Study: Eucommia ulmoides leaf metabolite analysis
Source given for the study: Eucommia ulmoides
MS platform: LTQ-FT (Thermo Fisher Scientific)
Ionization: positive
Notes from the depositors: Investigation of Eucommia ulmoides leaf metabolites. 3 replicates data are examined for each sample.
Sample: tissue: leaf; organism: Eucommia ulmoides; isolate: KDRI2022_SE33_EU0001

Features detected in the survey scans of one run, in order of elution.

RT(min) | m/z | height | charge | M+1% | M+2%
34.95 | 539.590 | 1.6e4 | - | - | -
34.97 | 487.187 | 6.9e4 | - | - | -
34.97 | 557.069 | 6.8e4 | 1 | 22 | -
34.97 | 308.001 | 6.5e4 | - | - | -
34.97 | 309.998 | 5.6e4 | - | - | -
34.97 | 1069.182 | 4.8e4 | 1 | 45 | -
34.97 | 376.029 | 4.7e4 | - | - | -
34.97 | 1091.114 | 4.2e4 | 1 | 56 | -
34.97 | 1091.164 | 3.9e4 | 1 | 48 | -
34.97 | 378.025 | 3.8e4 | - | - | -
34.97 | 1069.135 | 3.6e4 | 1 | 53 | -
34.97 | 1107.158 | 2.9e4 | - | - | -
34.97 | 1143.383 | 2.8e4 | 1 | 60 | -
34.97 | 1088.185 | 2.3e4 | 2 | 110 | -
34.97 | 1086.160 | 2.2e4 | 1 | 45 | -
34.97 | 287.049 | 1.6e4 | - | - | -
34.97 | 554.061 | 1.6e4 | - | - | -
34.97 | 1355.237 | 1.3e4 | - | - | -
34.97 | 249.206 | 1.3e4 | - | - | -
34.97 | 624.229 | 1.3e4 | - | - | -
34.97 | 534.585 | 1.2e4 | - | - | -
34.99 | 287.055 | 6.9e4 | - | - | -
34.99 | 380.033 | 6.3e4 | 1 | 20 | -
34.99 | 483.221 | 5.2e4 | - | - | -
34.99 | 478.265 | 4.4e4 | - | - | -
34.99 | 821.134 | 2.4e4 | - | - | -
34.99 | 1017.324 | 1.6e4 | - | - | -
34.99 | 461.224 | 1.2e4 | - | - | -
35.04 | 461.233 | 1.3e4 | - | - | -
35.11 | 380.033 | 5.9e4 | - | - | -
35.11 | 955.361 | 4.5e4 | 1 | 57 | 20
35.11 | 990.398 | 3.4e4 | - | - | -
35.11 | 995.355 | 3.2e4 | - | - | -
35.11 | 1012.456 | 2.8e4 | - | - | -
35.11 | 1041.246 | 2.6e4 | - | - | -
35.11 | 567.174 | 1.5e4 | - | - | -
35.11 | 937.350 | 1.4e4 | - | - | -
35.11 | 721.212 | 1.3e4 | - | - | -
35.14 | 769.269 | 3.1e4 | 1 | 44 | -
35.14 | 271.188 | 2.3e4 | - | - | -
35.14 | 851.311 | 2.1e4 | - | - | -
35.14 | 620.271 | 1.2e4 | - | - | -
35.14 | 625.226 | 1.2e4 | - | - | -
35.16 | 377.042 | 3.5e4 | - | - | -
35.16 | 764.314 | 3.2e4 | 1 | 49 | -
35.19 | 565.119 | 7.3e4 | - | - | -
35.19 | 721.225 | 2.4e4 | - | - | -
35.19 | 824.335 | 1.5e4 | - | - | -
35.23 | 673.261 | 2.1e4 | 1 | 51 | -
35.23 | 524.307 | 1.5e4 | - | - | -
35.23 | 457.207 | 1.4e4 | - | - | -
35.26 | 375.199 | 1.9e4 | - | - | -
35.26 | 470.260 | 1.4e4 | - | - | -
35.26 | 907.339 | 1.4e4 | - | - | -
35.29 | 588.284 | 3.3e4 | - | - | -
35.32 | 1029.453 | 2.0e4 | - | - | -
35.32 | 794.324 | 1.9e4 | - | - | -
35.35 | 535.118 | 4.0e4 | - | - | -
35.38 | 535.089 | 7.1e4 | 1 | 22 | -
35.38 | 1046.460 | 5.4e4 | 1 | 37 | -
35.38 | 309.998 | 4.4e4 | - | - | -
35.38 | 459.208 | 3.4e4 | - | - | -
35.38 | 476.250 | 2.5e4 | - | - | -
35.38 | 267.549 | 2.4e4 | - | - | -
35.42 | 996.424 | 2.2e4 | - | - | -
35.45 | 380.032 | 4.7e4 | - | - | -
35.45 | 377.042 | 3.5e4 | - | - | -
35.49 | 907.340 | 1.3e4 | - | - | -
35.52 | 235.178 | 6.7e4 | 1 | 14 | -
35.52 | 811.402 | 1.4e4 | - | - | -
35.56 | 597.234 | 4.5e4 | 1 | 49 | -
35.56 | 506.163 | 4.4e4 | - | - | -
35.56 | 1028.450 | 4.3e4 | - | - | -
35.56 | 990.333 | 3.7e4 | 1 | 42 | -
35.56 | 995.288 | 3.6e4 | 1 | 55 | -
35.56 | 990.374 | 3.3e4 | - | - | -
35.56 | 419.170 | 2.8e4 | - | - | -
35.56 | 775.282 | 2.1e4 | - | - | -
35.56 | 610.275 | 1.7e4 | - | - | -
35.56 | 996.331 | 1.7e4 | - | - | -
35.56 | 851.311 | 1.5e4 | 1 | 63 | -
35.56 | 753.183 | 1.2e4 | - | - | -
35.59 | 524.307 | 3.7e4 | - | - | -
35.59 | 529.262 | 3.2e4 | - | - | -
35.59 | 814.367 | 2.5e4 | - | - | -
35.59 | 540.613 | 1.2e4 | - | - | -
35.63 | 459.223 | 6.6e4 | - | - | -
35.63 | 1020.408 | 3.5e4 | 1 | 51 | -
35.63 | 1025.364 | 3.2e4 | - | - | -
35.63 | 481.205 | 2.6e4 | - | - | -
35.63 | 675.396 | 2.6e4 | - | - | -
35.63 | 627.244 | 1.5e4 | - | - | -
35.67 | 557.091 | 2.2e4 | - | - | -
35.71 | 380.032 | 5.6e4 | - | - | -
35.71 | 377.042 | 3.4e4 | - | - | -
35.71 | 709.193 | 2.8e4 | 1 | 34 | -
35.74 | 795.347 | 5.9e4 | - | - | -
35.74 | 453.118 | 2.0e4 | - | - | -
35.77 | 795.331 | 2.1e4 | - | - | -
35.77 | 795.304 | 1.4e4 | - | - | -
35.80 | 465.118 | 4.3e4 | - | - | -
35.80 | 589.226 | 3.3e4 | - | - | -
35.80 | 567.244 | 1.5e4 | - | - | -
35.80 | 507.317 | 1.2e4 | - | - | -
35.82 | 442.252 | 7.2e4 | - | - | -
35.82 | 447.207 | 5.1e4 | 1 | 22 | -
35.82 | 447.215 | 4.2e4 | - | - | -
35.82 | 871.403 | 3.6e4 | - | - | -
35.82 | 474.234 | 2.4e4 | - | - | -
35.82 | 457.207 | 2.2e4 | - | - | -
35.82 | 509.191 | 1.9e4 | - | - | -
35.90 | 619.205 | 2.3e4 | - | - | -
35.94 | 379.039 | 2.7e4 | - | - | -
35.94 | 1221.437 | 2.0e4 | 1 | 48 | -
35.94 | 1216.481 | 1.7e4 | 1 | 68 | -
35.97 | 380.032 | 5.3e4 | - | - | -
35.97 | 519.171 | 3.4e4 | - | - | -
35.97 | 379.113 | 2.4e4 | - | - | -
35.97 | 711.263 | 1.4e4 | - | - | -
35.97 | 469.354 | 1.3e4 | - | - | -
36.00 | 541.124 | 1.4e4 | - | - | -
36.03 | 965.376 | 6.5e4 | - | - | -
36.03 | 1037.316 | 2.9e4 | 1 | 55 | -
36.03 | 536.188 | 2.4e4 | - | - | -
36.03 | 493.316 | 1.9e4 | - | - | -
36.03 | 522.291 | 1.4e4 | - | - | -
36.03 | 965.314 | 1.3e4 | - | - | -
36.05 | 871.452 | 7.4e4 | - | - | -
36.05 | 866.497 | 7.3e4 | - | - | -
36.05 | 447.207 | 4.7e4 | 1 | 26 | -
36.05 | 442.252 | 3.7e4 | 1 | 17 | -
36.05 | 447.215 | 3.7e4 | - | - | -
36.05 | 442.260 | 2.6e4 | - | - | -
36.05 | 273.123 | 2.6e4 | - | - | -
36.05 | 965.354 | 1.7e4 | - | - | -
36.05 | 1127.436 | 1.6e4 | - | - | -
36.05 | 307.998 | 1.5e4 | - | - | -
36.10 | 551.176 | 4.1e4 | - | - | -
36.10 | 571.296 | 2.6e4 | - | - | -
36.10 | 459.223 | 2.3e4 | - | - | -
36.14 | 899.430 | 7.1e4 | - | - | -
36.14 | 309.998 | 4.4e4 | - | - | -
36.14 | 439.241 | 4.1e4 | - | - | -
36.14 | 439.250 | 3.8e4 | - | - | -
36.14 | 456.266 | 1.2e4 | - | - | -
36.19 | 880.513 | 7.4e4 | 1 | 49 | -
36.19 | 670.343 | 5.5e4 | 2 | 51 | -
36.19 | 380.032 | 4.6e4 | - | - | -
36.19 | 885.416 | 3.4e4 | - | - | -
36.19 | 377.042 | 3.2e4 | - | - | -
36.19 | 885.449 | 3.1e4 | - | - | -
36.19 | 997.257 | 2.8e4 | 1 | 52 | -
36.19 | 880.494 | 2.4e4 | - | - | -
36.19 | 451.722 | 1.9e4 | - | - | -
36.19 | 880.460 | 1.9e4 | - | - | -
36.22 | 663.335 | 4.3e4 | - | - | -
36.22 | 871.402 | 3.0e4 | 1 | 41 | -
36.22 | 871.435 | 2.2e4 | - | - | -
36.22 | 866.480 | 2.0e4 | - | - | -
36.22 | 681.394 | 1.8e4 | - | - | -
36.22 | 1033.511 | 1.6e4 | - | - | -
36.25 | 471.220 | 2.6e4 | - | - | -
36.25 | 704.423 | 2.3e4 | - | - | -
36.25 | 509.191 | 1.9e4 | - | - | -
36.25 | 709.378 | 1.5e4 | - | - | -
36.25 | 1014.470 | 1.4e4 | - | - | -
36.28 | 527.247 | 4.9e4 | - | - | -
36.28 | 466.265 | 4.3e4 | - | - | -
36.28 | 461.155 | 3.5e4 | 1 | 28 | -
36.28 | 690.407 | 2.6e4 | - | - | -
36.28 | 522.291 | 2.5e4 | - | - | -
36.28 | 271.188 | 2.0e4 | - | - | -
36.28 | 478.265 | 1.9e4 | - | - | -
36.28 | 687.396 | 1.3e4 | - | - | -
36.28 | 483.220 | 1.2e4 | - | - | -
36.31 | 498.255 | 4.9e4 | - | - | -
36.31 | 503.210 | 4.3e4 | - | - | -
36.31 | 854.440 | 2.7e4 | - | - | -
36.31 | 859.395 | 2.4e4 | - | - | -
36.31 | 359.735 | 1.3e4 | - | - | -
36.31 | 269.803 | 1.2e4 | - | - | -
36.35 | 379.039 | 2.8e4 | - | - | -
36.38 | 380.032 | 5.2e4 | - | - | -
36.38 | 465.118 | 3.9e4 | 1 | 41 | -
36.38 | 982.444 | 3.3e4 | 1 | 41 | -
36.38 | 964.434 | 2.1e4 | 1 | 60 | -
36.38 | 378.040 | 1.4e4 | - | - | -
36.38 | 891.422 | 1.4e4 | - | - | -
36.41 | 461.200 | 3.4e4 | - | - | -
36.41 | 456.244 | 2.4e4 | - | - | -
36.44 | 507.332 | 1.4e4 | - | - | -
36.47 | 704.422 | 2.2e4 | - | - | -
36.47 | 709.378 | 1.9e4 | - | - | -
36.53 | 466.265 | 3.9e4 | - | - | -
36.53 | 742.387 | 1.4e4 | - | - | -
36.53 | 763.297 | 1.4e4 | - | - | -
36.53 | 539.602 | 1.3e4 | - | - | -
36.53 | 236.185 | 1.3e4 | - | - | -
36.53 | 625.276 | 1.2e4 | - | - | -
36.57 | 379.039 | 2.3e4 | - | - | -
